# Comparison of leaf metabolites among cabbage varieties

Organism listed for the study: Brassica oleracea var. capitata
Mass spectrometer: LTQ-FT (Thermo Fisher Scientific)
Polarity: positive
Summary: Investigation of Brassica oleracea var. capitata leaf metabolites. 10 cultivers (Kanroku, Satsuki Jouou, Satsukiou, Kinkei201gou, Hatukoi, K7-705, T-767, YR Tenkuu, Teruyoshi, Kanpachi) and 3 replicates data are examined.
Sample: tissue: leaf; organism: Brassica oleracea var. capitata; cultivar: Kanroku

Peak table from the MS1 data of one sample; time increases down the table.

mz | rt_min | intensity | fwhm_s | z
501.060 | 18.72 | 1.6e4 | 11 | -
198.185 | 18.72 | 9.5e3 | 19 | -
1147.755 | 18.84 | 1.4e4 | 15 | -
387.128 | 18.87 | 3.0e4 | 6 | -
294.263 | 18.87 | 1.4e4 | 11 | -
375.128 | 18.90 | 1.9e4 | 6 | -
369.116 | 18.90 | 1.8e4 | 17 | -
223.531 | 18.90 | 8.1e3 | 34 | -
609.234 | 18.90 | 5.0e3 | 9 | -
620.270 | 18.94 | 3.8e4 | 7 | -
369.109 | 18.94 | 1.1e4 | 9 | -
223.529 | 18.99 | 8.2e3 | 53 | -
142.097 | 18.99 | 7.6e3 | 17 | -
378.017 | 18.99 | 5.6e3 | 26 | -
470.165 | 19.02 | 4.6e4 | 11 | -
487.192 | 19.02 | 4.1e4 | 11 | -
610.274 | 19.02 | 1.6e4 | 35 | -
249.206 | 19.02 | 1.5e4 | 49 | -
308.000 | 19.02 | 1.2e4 | 23 | -
811.902 | 19.02 | 1.0e4 | 49 | -
267.236 | 19.02 | 7.1e3 | 11 | -
470.150 | 19.02 | 6.4e3 | 11 | -
382.029 | 19.05 | 1.7e4 | 15 | -
332.164 | 19.08 | 2.8e4 | 8 | -
477.231 | 19.15 | 3.7e4 | 9 | -
294.264 | 19.15 | 1.7e4 | 38 | -
198.185 | 19.15 | 1.2e4 | 15 | -
376.021 | 19.15 | 6.0e3 | 21 | -
469.347 | 19.15 | 6.0e3 | 45 | -
266.232 | 19.18 | 4.4e4 | 65 | -
552.355 | 19.18 | 6.9e3 | 17 | -
819.415 | 19.18 | 5.8e3 | 13 | -
224.185 | 19.27 | 1.6e4 | 28 | -
387.128 | 19.30 | 1.5e4 | 13 | -
225.075 | 19.30 | 9.0e3 | 7 | -
609.234 | 19.30 | 5.0e3 | 20 | -
538.191 | 19.33 | 3.6e4 | 7 | -
225.076 | 19.33 | 3.0e4 | 7 | -
790.276 | 19.33 | 2.9e4 | 7 | -
641.270 | 19.33 | 1.6e4 | 26 | -
